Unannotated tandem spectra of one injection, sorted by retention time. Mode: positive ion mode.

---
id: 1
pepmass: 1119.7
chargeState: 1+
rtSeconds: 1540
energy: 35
peaks:
  390.9: 524
  621.0: 791
  744.1: 594
  903.0: 969
  1052.3: 672
  1075.7: 415
  1081.4: 999

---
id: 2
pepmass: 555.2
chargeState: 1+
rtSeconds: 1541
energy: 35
peaks:
  356.2: 335
  370.8: 389
  371.9: 999
  467.3: 349
  508.7: 774
  519.8: 516
  534.7: 456
  537.1: 814
  538.4: 338
  539.4: 459

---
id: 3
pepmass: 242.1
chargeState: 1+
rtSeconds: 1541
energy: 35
peaks:
  185.3: 292
  199.4: 330
  201.0: 729
  204.0: 553
  205.1: 334
  205.9: 445
  221.4: 467
  222.6: 362
  224.3: 999
  233.5: 301

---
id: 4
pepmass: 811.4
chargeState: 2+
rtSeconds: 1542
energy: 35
peaks:
  666.0: 220
  679.9: 507
  680.5: 419
  722.7: 276
  736.3: 999
  737.0: 970
  788.1: 279
  1065.5: 132
  1164.5: 277
  1165.5: 199

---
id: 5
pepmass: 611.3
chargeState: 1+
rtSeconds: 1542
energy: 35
peaks:
  366.2: 120
  369.2: 114
  397.3: 430
  398.3: 986
  399.3: 206
  437.2: 129
  448.3: 399
  449.3: 999
  450.2: 199
  578.3: 262

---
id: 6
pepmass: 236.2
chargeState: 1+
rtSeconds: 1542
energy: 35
peaks:
  86.1: 578
  87.2: 275
  151.1: 98
  166.1: 999
  221.1: 27

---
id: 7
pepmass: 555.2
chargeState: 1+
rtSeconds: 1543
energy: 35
peaks:
  356.1: 367
  371.0: 372
  372.0: 615
  467.3: 366
  469.6: 402
  508.8: 420
  520.0: 386
  537.1: 999
  539.6: 525
  542.9: 752

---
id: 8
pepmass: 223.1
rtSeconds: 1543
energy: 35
peaks:
  207.1: 999
  209.1: 75

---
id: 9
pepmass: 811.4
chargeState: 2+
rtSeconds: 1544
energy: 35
peaks:
  666.1: 186
  680.1: 758
  681.0: 153
  722.7: 176
  736.3: 778
  737.0: 999
  787.9: 170
  788.6: 173
  1164.5: 256
  1165.5: 152

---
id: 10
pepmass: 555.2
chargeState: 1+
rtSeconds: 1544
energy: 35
peaks:
  370.9: 667
  371.9: 999
  466.9: 319
  520.0: 252
  536.2: 315
  537.2: 590
  538.3: 391
  540.3: 281
  542.9: 495
  548.7: 602

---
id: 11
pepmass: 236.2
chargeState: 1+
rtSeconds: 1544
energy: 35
peaks:
  86.1: 531
  87.1: 269
  151.1: 85
  166.1: 999
  221.1: 41

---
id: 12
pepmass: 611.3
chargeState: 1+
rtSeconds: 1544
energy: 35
peaks:
  195.1: 112
  366.3: 125
  397.3: 420
  398.3: 999
  399.2: 141
  437.2: 144
  448.3: 506
  449.2: 975
  450.4: 182
  578.3: 342

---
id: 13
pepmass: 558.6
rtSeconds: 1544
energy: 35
peaks:
  456.5: 130
  462.4: 792
  463.0: 89
  465.8: 113
  471.7: 999
  497.2: 61
  503.3: 183
  509.3: 93
  544.1: 66
  547.0: 261

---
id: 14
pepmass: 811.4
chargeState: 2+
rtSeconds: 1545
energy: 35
peaks:
  665.9: 82
  680.1: 487
  681.0: 120
  722.6: 141
  736.6: 999
  737.6: 153
  788.2: 215
  793.2: 69
  1164.6: 135
  1165.6: 110

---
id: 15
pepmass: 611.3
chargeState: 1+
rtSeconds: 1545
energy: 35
peaks:
  195.1: 170
  366.2: 111
  397.2: 437
  398.3: 999
  399.3: 184
  437.2: 126
  448.2: 414
  449.2: 908
  450.3: 211
  578.2: 301

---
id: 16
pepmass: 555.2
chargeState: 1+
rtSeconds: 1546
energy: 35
peaks:
  356.2: 247
  371.0: 693
  372.1: 999
  508.9: 491
  519.5: 238
  531.4: 236
  537.2: 431
  538.4: 515
  543.2: 223
  548.6: 582

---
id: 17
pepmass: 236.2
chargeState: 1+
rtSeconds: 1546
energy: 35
peaks:
  86.1: 491
  87.1: 266
  151.1: 82
  166.1: 999
  221.2: 21

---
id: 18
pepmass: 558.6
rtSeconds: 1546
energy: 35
peaks:
  456.5: 93
  462.3: 793
  465.7: 106
  471.7: 999
  497.8: 71
  503.4: 236
  509.5: 94
  544.0: 77
  546.5: 106
  547.1: 196

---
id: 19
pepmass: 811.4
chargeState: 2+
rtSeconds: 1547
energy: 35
peaks:
  666.1: 208
  680.1: 802
  681.0: 152
  722.6: 192
  736.3: 789
  737.0: 999
  788.2: 301
  793.2: 119
  1164.5: 304
  1165.5: 168

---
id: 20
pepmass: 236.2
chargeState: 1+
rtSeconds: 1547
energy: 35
peaks:
  86.1: 490
  87.1: 275
  151.1: 85
  166.1: 999
  221.0: 30

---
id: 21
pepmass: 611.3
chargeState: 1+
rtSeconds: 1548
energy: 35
peaks:
  195.1: 138
  366.2: 121
  397.3: 458
  398.3: 999
  399.3: 229
  437.1: 158
  448.2: 465
  449.2: 976
  450.3: 250
  578.2: 314

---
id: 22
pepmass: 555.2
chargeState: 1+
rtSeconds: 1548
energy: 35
peaks:
  371.0: 514
  372.0: 999
  457.4: 272
  458.4: 288
  508.8: 442
  519.1: 224
  534.7: 371
  538.3: 236
  543.1: 278
  548.5: 361

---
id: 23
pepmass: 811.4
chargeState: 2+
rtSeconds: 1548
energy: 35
peaks:
  666.0: 102
  680.1: 488
  681.1: 86
  722.7: 136
  736.6: 999
  737.6: 190
  787.8: 123
  788.6: 138
  1164.6: 156
  1165.5: 80

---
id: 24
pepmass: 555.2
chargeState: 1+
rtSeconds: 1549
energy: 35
peaks:
  370.9: 491
  372.1: 979
  458.1: 403
  508.9: 959
  519.7: 575
  531.4: 647
  537.1: 503
  538.1: 526
  539.7: 625
  543.0: 999

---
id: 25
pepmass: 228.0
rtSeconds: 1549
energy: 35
peaks:
  121.2: 50
  166.2: 40
  186.9: 999
  193.1: 65
  204.8: 40
  209.1: 110
  210.1: 186
  211.0: 132
  212.0: 290
  215.9: 39

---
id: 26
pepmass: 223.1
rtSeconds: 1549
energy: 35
peaks:
  207.1: 999
  209.0: 70

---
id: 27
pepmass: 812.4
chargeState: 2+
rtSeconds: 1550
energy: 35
peaks:
  666.6: 162
  680.7: 508
  681.5: 196
  723.3: 129
  737.2: 999
  738.0: 461
  788.9: 148
  789.5: 142
  794.1: 121
  1166.6: 151

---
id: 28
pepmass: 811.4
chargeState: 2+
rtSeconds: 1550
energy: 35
peaks:
  680.1: 447
  681.0: 79
  722.6: 117
  736.6: 999
  737.5: 222
  788.5: 105
  793.3: 82
  1065.5: 94
  1164.6: 141
  1165.6: 95

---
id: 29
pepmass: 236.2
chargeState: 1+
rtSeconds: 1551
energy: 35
peaks:
  86.1: 528
  87.2: 271
  151.1: 97
  166.1: 999
  221.2: 24

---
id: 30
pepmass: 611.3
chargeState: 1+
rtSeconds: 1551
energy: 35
peaks:
  195.1: 134
  366.2: 124
  397.4: 466
  398.3: 898
  399.2: 197
  437.2: 131
  448.2: 429
  449.2: 999
  450.2: 240
  578.3: 298

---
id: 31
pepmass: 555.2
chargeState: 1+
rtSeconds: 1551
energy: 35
peaks:
  371.0: 353
  372.1: 999
  468.1: 257
  496.3: 205
  508.7: 272
  520.0: 338
  526.8: 212
  531.8: 283
  536.7: 589
  537.9: 284

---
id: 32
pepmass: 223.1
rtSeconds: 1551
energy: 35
peaks:
  207.0: 999
  209.0: 79

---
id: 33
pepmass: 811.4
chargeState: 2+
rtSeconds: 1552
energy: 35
peaks:
  666.5: 88
  680.1: 473
  681.0: 93
  722.6: 127
  736.6: 999
  737.6: 163
  788.1: 222
  801.9: 94
  1164.5: 161
  1165.6: 103

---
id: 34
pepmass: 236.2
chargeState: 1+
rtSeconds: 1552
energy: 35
peaks:
  86.1: 448
  87.2: 240
  151.1: 68
  166.2: 999
  221.2: 37

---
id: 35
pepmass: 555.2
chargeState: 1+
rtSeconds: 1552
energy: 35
peaks:
  371.0: 416
  372.1: 999
  457.5: 183
  467.2: 146
  509.0: 198
  537.2: 365
  538.2: 200
  539.0: 138
  540.1: 249
  542.9: 232

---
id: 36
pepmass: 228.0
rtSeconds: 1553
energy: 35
peaks:
  88.3: 64
  165.1: 34
  186.9: 999
  199.1: 36
  200.1: 33
  207.4: 70
  209.2: 55
  210.2: 136
  211.1: 128
  212.1: 168

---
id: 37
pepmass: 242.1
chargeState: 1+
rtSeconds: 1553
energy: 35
peaks:
  88.2: 213
  168.1: 270
  197.7: 236
  201.0: 999
  206.0: 200
  221.3: 466
  224.1: 528
  229.4: 209
  230.3: 250
  232.3: 249

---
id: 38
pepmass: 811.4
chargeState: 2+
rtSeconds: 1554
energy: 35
peaks:
  666.5: 75
  680.1: 446
  681.0: 86
  722.7: 134
  736.6: 999
  737.6: 180
  788.2: 177
  793.2: 69
  1164.5: 150
  1165.5: 91

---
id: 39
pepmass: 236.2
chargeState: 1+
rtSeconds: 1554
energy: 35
peaks:
  86.1: 479
  87.1: 258
  151.0: 78
  166.1: 999
  221.2: 27

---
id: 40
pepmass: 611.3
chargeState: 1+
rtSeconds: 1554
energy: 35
peaks:
  195.1: 138
  397.3: 420
  398.3: 999
  399.2: 220
  437.2: 124
  448.3: 457
  449.2: 911
  450.2: 226
  578.2: 313
  579.3: 97

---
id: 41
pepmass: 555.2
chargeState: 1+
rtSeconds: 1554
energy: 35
peaks:
  371.0: 587
  372.0: 999
  457.7: 359
  467.3: 411
  536.5: 301
  537.2: 459
  538.2: 369
  542.4: 256
  543.1: 449
  548.6: 263

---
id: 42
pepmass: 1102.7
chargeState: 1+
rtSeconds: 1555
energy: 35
peaks:
  485.3: 199
  486.3: 116
  607.2: 110
  647.3: 178
  648.3: 274
  665.3: 575
  666.3: 999
  971.1: 83
  1044.5: 247
  1084.6: 338

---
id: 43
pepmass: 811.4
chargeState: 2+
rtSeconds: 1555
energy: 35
peaks:
  666.0: 132
  679.8: 227
  680.4: 244
  681.1: 91
  736.6: 999
  737.6: 132
  788.1: 181
  1065.5: 79
  1164.6: 153
  1165.6: 103

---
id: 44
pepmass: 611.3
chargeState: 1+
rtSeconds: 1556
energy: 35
peaks:
  195.2: 156
  366.2: 132
  397.3: 449
  398.3: 999
  399.3: 194
  437.1: 123
  448.2: 425
  449.2: 989
  450.3: 219
  578.3: 309

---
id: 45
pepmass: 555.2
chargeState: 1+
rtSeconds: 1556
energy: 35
peaks:
  370.9: 356
  372.0: 999
  452.3: 215
  453.0: 154
  490.3: 152
  519.7: 235
  536.3: 509
  537.2: 500
  540.0: 170
  548.4: 474

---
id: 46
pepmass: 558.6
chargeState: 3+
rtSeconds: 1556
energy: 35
peaks:
  456.5: 118
  461.8: 110
  462.4: 831
  465.7: 145
  471.7: 999
  498.0: 74
  503.4: 153
  543.9: 84
  546.4: 122
  547.1: 156

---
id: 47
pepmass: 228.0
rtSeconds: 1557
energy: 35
peaks:
  165.2: 30
  166.1: 33
  187.0: 999
  191.3: 26
  207.2: 32
  209.2: 57
  210.1: 89
  211.1: 118
  212.1: 121
  219.1: 30

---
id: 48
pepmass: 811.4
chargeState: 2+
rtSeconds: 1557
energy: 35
peaks:
  666.1: 212
  679.9: 491
  680.6: 458
  722.6: 280
  736.3: 967
  737.0: 999
  788.1: 309
  793.3: 141
  1164.6: 287
  1165.6: 160

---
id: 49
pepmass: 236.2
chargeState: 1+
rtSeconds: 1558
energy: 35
peaks:
  86.1: 454
  87.2: 278
  151.1: 90
  166.1: 999
  221.3: 28

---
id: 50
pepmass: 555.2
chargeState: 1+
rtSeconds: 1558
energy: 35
peaks:
  356.2: 427
  371.1: 999
  372.1: 916
  467.5: 386
  508.6: 335
  519.8: 430
  527.2: 246
  536.0: 291
  537.2: 646
  548.8: 275

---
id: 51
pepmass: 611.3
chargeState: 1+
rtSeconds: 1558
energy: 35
peaks:
  195.1: 158
  366.3: 118
  397.3: 448
  398.3: 927
  399.3: 198
  437.2: 123
  448.2: 459
  449.2: 999
  450.3: 217
  578.3: 329

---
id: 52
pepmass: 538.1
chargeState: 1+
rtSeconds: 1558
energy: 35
peaks:
  282.3: 54
  439.2: 55
  445.9: 121
  470.1: 59
  491.1: 83
  505.0: 86
  507.0: 88
  520.0: 999
  520.8: 84
  522.0: 276

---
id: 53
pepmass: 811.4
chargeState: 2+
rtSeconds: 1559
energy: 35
peaks:
  666.0: 109
  680.1: 503
  681.0: 103
  723.2: 94
  736.6: 999
  737.6: 173
  788.1: 151
  1164.6: 139
  1165.6: 113
  1221.6: 86

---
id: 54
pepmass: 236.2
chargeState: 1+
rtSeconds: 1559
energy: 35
peaks:
  86.1: 468
  87.1: 310
  151.1: 95
  166.1: 999
  221.1: 35

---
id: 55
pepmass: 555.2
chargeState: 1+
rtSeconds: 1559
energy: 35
peaks:
  355.3: 296
  370.9: 531
  371.9: 999
  467.2: 292
  508.8: 373
  512.0: 216
  519.8: 243
  536.8: 595
  538.0: 346
  539.1: 263

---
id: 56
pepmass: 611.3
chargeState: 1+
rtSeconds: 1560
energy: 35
peaks:
  195.1: 127
  366.3: 114
  397.3: 401
  398.3: 999
  399.3: 216
  437.2: 121
  448.2: 417
  449.2: 917
  450.3: 266
  578.3: 303

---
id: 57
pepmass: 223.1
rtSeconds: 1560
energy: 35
peaks:
  207.0: 999
  209.1: 69

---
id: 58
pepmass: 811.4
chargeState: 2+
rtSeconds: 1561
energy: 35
peaks:
  666.6: 80
  680.1: 466
  681.0: 130
  723.0: 82
  736.6: 999
  737.5: 199
  788.1: 230
  793.5: 88
  1164.6: 193
  1165.6: 93

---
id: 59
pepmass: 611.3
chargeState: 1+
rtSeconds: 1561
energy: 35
peaks:
  195.1: 160
  366.2: 148
  397.2: 420
  398.3: 999
  399.3: 192
  437.2: 155
  448.2: 440
  449.2: 908
  450.3: 222
  578.3: 325

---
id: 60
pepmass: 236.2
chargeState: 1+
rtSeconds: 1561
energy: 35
peaks:
  86.1: 463
  87.1: 225
  151.1: 112
  166.1: 999
  221.2: 24

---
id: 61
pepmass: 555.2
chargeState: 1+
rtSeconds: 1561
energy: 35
peaks:
  370.9: 707
  372.0: 999
  508.6: 166
  529.0: 158
  536.0: 286
  537.0: 325
  538.1: 249
  542.7: 305
  548.5: 455
  555.1: 188

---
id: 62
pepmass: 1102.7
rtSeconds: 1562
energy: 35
peaks:
  485.3: 155
  486.3: 146
  647.3: 181
  648.4: 186
  665.3: 575
  666.3: 999
  892.6: 130
  971.4: 103
  1044.3: 308
  1084.6: 473

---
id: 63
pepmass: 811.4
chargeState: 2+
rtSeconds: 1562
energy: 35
peaks:
  666.0: 112
  680.1: 535
  681.0: 87
  722.7: 159
  736.6: 999
  737.5: 196
  788.1: 174
  793.2: 67
  1065.5: 86
  1164.6: 160

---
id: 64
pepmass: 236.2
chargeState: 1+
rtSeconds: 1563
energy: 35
peaks:
  86.1: 530
  87.2: 290
  151.2: 82
  166.1: 999
  221.3: 28

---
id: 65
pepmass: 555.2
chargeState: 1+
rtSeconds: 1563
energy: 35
peaks:
  371.1: 392
  372.1: 999
  462.1: 260
  477.8: 220
  496.0: 242
  508.8: 221
  519.9: 418
  536.2: 323
  537.2: 541
  543.0: 338

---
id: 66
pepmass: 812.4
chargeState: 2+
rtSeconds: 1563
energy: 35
peaks:
  666.7: 109
  680.3: 205
  681.0: 444
  723.6: 102
  737.2: 999
  738.0: 376
  788.8: 157
  802.7: 97
  1165.6: 91
  1166.6: 176

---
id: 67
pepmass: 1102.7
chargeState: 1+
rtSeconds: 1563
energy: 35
peaks:
  485.3: 270
  486.3: 191
  647.3: 220
  648.3: 297
  665.2: 999
  666.2: 932
  1043.8: 103
  1044.6: 230
  1083.7: 134
  1084.6: 481

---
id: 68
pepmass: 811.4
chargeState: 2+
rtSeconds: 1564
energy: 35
peaks:
  666.0: 221
  679.8: 443
  680.5: 474
  722.6: 190
  736.3: 999
  737.0: 959
  787.9: 208
  788.6: 169
  1164.5: 243
  1165.5: 160

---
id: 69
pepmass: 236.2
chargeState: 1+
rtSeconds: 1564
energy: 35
peaks:
  86.1: 539
  87.1: 266
  151.1: 83
  166.2: 999
  221.2: 30

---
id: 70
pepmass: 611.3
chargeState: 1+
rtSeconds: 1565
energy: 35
peaks:
  195.2: 129
  366.3: 130
  397.2: 478
  398.2: 999
  399.2: 183
  437.3: 140
  448.3: 463
  449.2: 978
  450.3: 246
  578.3: 342

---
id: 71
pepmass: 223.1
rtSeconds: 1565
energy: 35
peaks:
  207.0: 999
  208.9: 68

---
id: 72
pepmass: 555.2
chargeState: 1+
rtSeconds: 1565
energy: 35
peaks:
  356.2: 277
  370.9: 621
  372.1: 999
  483.2: 288
  508.9: 426
  537.1: 986
  538.1: 496
  539.3: 351
  543.3: 343
  548.6: 331

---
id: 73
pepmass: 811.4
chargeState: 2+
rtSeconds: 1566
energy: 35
peaks:
  665.8: 125
  679.8: 448
  680.5: 360
  722.7: 175
  736.4: 999
  737.0: 767
  788.1: 312
  793.6: 125
  1164.5: 220
  1165.5: 155

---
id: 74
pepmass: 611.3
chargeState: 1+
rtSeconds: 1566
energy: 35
peaks:
  195.1: 134
  366.3: 117
  397.3: 403
  398.3: 977
  399.2: 171
  437.2: 125
  448.2: 411
  449.2: 999
  450.3: 217
  578.4: 289

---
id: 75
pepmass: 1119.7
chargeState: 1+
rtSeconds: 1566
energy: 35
peaks:
  557.3: 991
  1063.0: 999
  1077.5: 599

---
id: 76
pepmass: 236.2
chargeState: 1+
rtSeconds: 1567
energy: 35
peaks:
  86.1: 561
  87.1: 294
  151.2: 72
  166.1: 999
  221.1: 39

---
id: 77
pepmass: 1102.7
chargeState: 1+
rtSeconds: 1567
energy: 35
peaks:
  485.3: 125
  486.2: 197
  607.2: 93
  647.2: 214
  648.3: 297
  665.2: 731
  666.3: 999
  892.5: 90
  1044.5: 281
  1084.5: 395

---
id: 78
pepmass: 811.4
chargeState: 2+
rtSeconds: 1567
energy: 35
peaks:
  666.5: 83
  680.1: 495
  681.0: 105
  722.7: 147
  736.6: 999
  737.6: 133
  788.1: 162
  793.2: 72
  1164.5: 203
  1165.5: 87

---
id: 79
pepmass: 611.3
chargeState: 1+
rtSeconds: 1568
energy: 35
peaks:
  195.1: 155
  366.3: 129
  397.3: 390
  398.2: 911
  399.2: 176
  437.2: 121
  448.2: 385
  449.2: 999
  450.3: 190
  578.3: 288

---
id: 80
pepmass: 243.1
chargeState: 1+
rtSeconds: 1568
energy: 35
peaks:
  88.2: 198
  93.0: 217
  102.3: 229
  199.2: 360
  211.2: 320
  222.2: 212
  225.1: 999
  228.2: 297
  234.8: 834
  238.0: 201

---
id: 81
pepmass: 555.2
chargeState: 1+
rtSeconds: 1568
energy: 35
peaks:
  356.2: 353
  371.2: 755
  372.0: 999
  508.9: 236
  520.1: 199
  537.0: 659
  538.2: 439
  539.2: 457
  540.0: 294
  543.1: 372

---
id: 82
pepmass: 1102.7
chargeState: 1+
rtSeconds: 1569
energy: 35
peaks:
  485.3: 181
  486.2: 180
  608.3: 108
  647.3: 228
  648.4: 297
  665.3: 878
  666.3: 999
  892.4: 134
  1044.4: 273
  1084.7: 432

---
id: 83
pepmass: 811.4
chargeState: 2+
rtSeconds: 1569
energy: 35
peaks:
  680.1: 470
  681.0: 86
  722.6: 121
  736.6: 999
  737.5: 145
  788.1: 167
  1065.5: 67
  1164.6: 164
  1165.6: 94
  1221.6: 67

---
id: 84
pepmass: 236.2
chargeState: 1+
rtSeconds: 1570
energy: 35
peaks:
  86.1: 535
  87.1: 294
  151.1: 79
  166.1: 999
  221.2: 27

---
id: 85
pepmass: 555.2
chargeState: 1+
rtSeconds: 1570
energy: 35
peaks:
  370.9: 530
  371.9: 999
  508.9: 292
  511.5: 141
  519.9: 324
  536.5: 401
  537.6: 273
  540.0: 295
  542.9: 148
  548.3: 371

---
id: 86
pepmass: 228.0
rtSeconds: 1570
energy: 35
peaks:
  166.3: 30
  175.1: 25
  187.0: 999
  200.3: 36
  204.9: 26
  209.3: 47
  210.2: 120
  211.2: 97
  212.1: 165
  218.6: 35

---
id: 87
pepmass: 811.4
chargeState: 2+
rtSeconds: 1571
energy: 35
peaks:
  680.1: 432
  681.1: 91
  722.5: 95
  736.6: 999
  737.6: 205
  788.0: 183
  793.6: 63
  1164.5: 133
  1165.5: 95
  1221.6: 64

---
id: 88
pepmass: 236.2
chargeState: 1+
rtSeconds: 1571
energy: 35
peaks:
  86.1: 528
  87.1: 278
  151.0: 98
  166.1: 999
  221.2: 22

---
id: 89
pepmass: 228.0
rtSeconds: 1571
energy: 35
peaks:
  116.1: 26
  144.2: 26
  166.0: 35
  187.0: 999
  193.1: 36
  209.2: 71
  210.1: 77
  211.1: 114
  212.0: 216
  218.7: 62

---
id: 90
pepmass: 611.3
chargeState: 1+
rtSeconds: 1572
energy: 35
peaks:
  195.0: 132
  366.2: 95
  397.3: 445
  398.3: 911
  399.3: 191
  437.2: 116
  448.2: 453
  449.3: 999
  450.2: 207
  578.2: 293

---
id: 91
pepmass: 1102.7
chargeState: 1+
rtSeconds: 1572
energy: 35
peaks:
  485.2: 181
  486.3: 150
  647.3: 214
  648.4: 239
  665.3: 803
  666.2: 999
  892.5: 185
  893.4: 92
  1044.4: 306
  1084.6: 432

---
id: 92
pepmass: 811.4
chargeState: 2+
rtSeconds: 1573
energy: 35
peaks:
  666.1: 170
  679.8: 390
  680.5: 472
  722.4: 130
  736.3: 856
  737.0: 999
  788.1: 304
  793.2: 142
  1164.5: 237
  1165.5: 154

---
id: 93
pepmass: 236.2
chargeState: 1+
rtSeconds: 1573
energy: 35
peaks:
  86.1: 563
  87.2: 314
  151.2: 88
  166.1: 999
  221.2: 42

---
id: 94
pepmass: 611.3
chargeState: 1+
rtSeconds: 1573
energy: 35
peaks:
  195.1: 131
  366.2: 121
  397.3: 439
  398.2: 972
  399.3: 206
  437.2: 133
  448.2: 432
  449.2: 999
  450.3: 238
  578.3: 304

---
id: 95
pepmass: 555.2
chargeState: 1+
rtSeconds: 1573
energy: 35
peaks:
  355.9: 305
  371.0: 699
  372.0: 999
  457.9: 855
  467.7: 480
  490.9: 227
  508.6: 678
  536.3: 727
  538.5: 480
  542.8: 301

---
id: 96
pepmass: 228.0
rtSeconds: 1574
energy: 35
peaks:
  88.2: 63
  95.2: 66
  187.0: 999
  191.2: 103
  207.1: 195
  209.2: 266
  210.2: 271
  211.0: 569
  212.1: 495
  218.5: 78

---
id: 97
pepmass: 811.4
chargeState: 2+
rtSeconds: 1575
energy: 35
peaks:
  666.1: 237
  680.1: 734
  722.6: 256
  736.3: 942
  737.0: 999
  787.9: 176
  788.6: 194
  793.2: 135
  1164.5: 257
  1165.5: 158

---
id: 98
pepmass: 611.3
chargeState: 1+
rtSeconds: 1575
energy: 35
peaks:
  195.1: 130
  366.2: 112
  397.3: 446
  398.3: 999
  399.3: 171
  437.2: 146
  448.2: 416
  449.2: 965
  450.3: 189
  578.3: 291

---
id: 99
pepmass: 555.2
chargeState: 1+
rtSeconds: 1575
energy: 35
peaks:
  370.8: 293
  371.9: 999
  426.8: 194
  526.8: 196
  534.6: 158
  536.2: 287
  537.3: 250
  538.2: 252
  539.3: 161
  542.8: 476

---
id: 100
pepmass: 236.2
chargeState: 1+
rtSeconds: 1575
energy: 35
peaks:
  86.1: 514
  87.1: 299
  151.0: 86
  166.1: 999
  221.2: 51

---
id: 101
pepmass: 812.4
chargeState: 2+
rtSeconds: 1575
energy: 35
peaks:
  666.6: 139
  680.3: 257
  681.0: 558
  723.3: 149
  736.9: 606
  737.6: 999
  788.9: 221
  794.1: 130
  1165.6: 121
  1166.6: 188

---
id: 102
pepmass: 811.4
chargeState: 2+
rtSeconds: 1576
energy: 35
peaks:
  666.0: 131
  679.8: 271
  680.6: 292
  722.6: 119
  736.6: 999
  737.5: 193
  788.1: 174
  793.2: 84
  1164.6: 173
  1165.6: 86

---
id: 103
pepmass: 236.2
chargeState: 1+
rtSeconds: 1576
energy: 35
peaks:
  86.1: 523
  87.2: 280
  151.0: 65
  166.1: 999
  221.0: 43

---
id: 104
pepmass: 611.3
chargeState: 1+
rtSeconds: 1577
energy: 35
peaks:
  195.1: 147
  366.2: 124
  397.2: 466
  398.2: 954
  399.3: 200
  437.2: 128
  448.2: 419
  449.2: 999
  450.2: 207
  578.2: 313

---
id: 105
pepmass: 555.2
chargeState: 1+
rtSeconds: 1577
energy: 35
peaks:
  356.2: 239
  370.8: 491
  372.0: 638
  472.6: 388
  509.5: 250
  536.1: 471
  537.2: 667
  539.9: 311
  542.7: 999
  548.7: 330

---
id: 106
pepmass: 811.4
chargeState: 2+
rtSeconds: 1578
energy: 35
peaks:
  666.0: 130
  680.1: 485
  681.0: 103
  736.6: 999
  737.5: 184
  788.1: 188
  793.2: 74
  1065.5: 73
  1164.6: 149
  1165.5: 104

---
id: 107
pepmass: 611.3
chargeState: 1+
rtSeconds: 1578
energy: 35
peaks:
  195.1: 139
  366.2: 114
  397.3: 354
  398.3: 999
  399.3: 154
  437.2: 139
  448.2: 440
  449.2: 951
  450.2: 167
  578.2: 281

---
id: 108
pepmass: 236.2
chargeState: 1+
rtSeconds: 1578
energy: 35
peaks:
  86.1: 590
  87.1: 313
  151.1: 112
  166.1: 999
  221.3: 42

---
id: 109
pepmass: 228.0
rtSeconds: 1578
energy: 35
peaks:
  88.1: 58
  102.2: 70
  187.0: 999
  199.0: 50
  204.8: 44
  207.0: 98
  209.3: 77
  210.1: 149
  211.1: 171
  212.1: 336

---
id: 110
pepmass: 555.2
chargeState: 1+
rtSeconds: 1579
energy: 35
peaks:
  370.9: 477
  371.9: 999
  509.0: 388
  532.6: 248
  536.3: 242
  537.1: 684
  538.1: 458
  539.1: 237
  540.0: 360
  548.5: 259

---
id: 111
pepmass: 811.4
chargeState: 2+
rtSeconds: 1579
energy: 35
peaks:
  666.2: 211
  680.1: 812
  681.1: 193
  722.7: 213
  736.3: 866
  737.0: 999
  788.1: 284
  1065.5: 134
  1164.6: 244
  1165.5: 160

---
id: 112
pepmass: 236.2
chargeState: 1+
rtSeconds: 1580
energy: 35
peaks:
  86.1: 493
  87.2: 273
  151.1: 64
  166.1: 999
  221.1: 35

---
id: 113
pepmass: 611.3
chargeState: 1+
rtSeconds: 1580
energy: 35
peaks:
  195.1: 136
  369.2: 113
  397.2: 485
  398.3: 854
  399.3: 169
  437.2: 149
  448.2: 433
  449.2: 999
  450.2: 189
  578.3: 330

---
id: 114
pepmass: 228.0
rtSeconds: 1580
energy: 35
peaks:
  165.0: 39
  182.0: 26
  187.0: 999
  195.4: 34
  204.7: 29
  207.0: 44
  209.2: 128
  210.2: 103
  211.1: 131
  212.2: 142

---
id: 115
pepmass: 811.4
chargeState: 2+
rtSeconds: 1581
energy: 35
peaks:
  666.0: 116
  680.1: 461
  681.0: 102
  722.7: 129
  736.6: 999
  737.5: 173
  788.1: 179
  793.6: 79
  1164.6: 176
  1165.6: 86

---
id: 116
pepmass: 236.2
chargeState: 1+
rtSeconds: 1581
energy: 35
peaks:
  86.1: 467
  87.2: 254
  151.2: 78
  166.1: 999
  221.1: 28

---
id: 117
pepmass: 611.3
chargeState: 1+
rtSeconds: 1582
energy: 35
peaks:
  195.1: 150
  366.3: 127
  397.3: 412
  398.3: 999
  399.4: 147
  437.2: 134
  448.2: 429
  449.3: 997
  450.3: 183
  578.2: 393

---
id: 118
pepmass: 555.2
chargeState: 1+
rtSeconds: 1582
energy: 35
peaks:
  370.9: 414
  372.0: 999
  489.8: 161
  509.0: 259
  519.0: 167
  519.8: 255
  537.3: 343
  538.2: 227
  542.8: 357
  548.5: 275

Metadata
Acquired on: LTQ-FT (Thermo Fisher Scientific)
Run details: blank injection
Project: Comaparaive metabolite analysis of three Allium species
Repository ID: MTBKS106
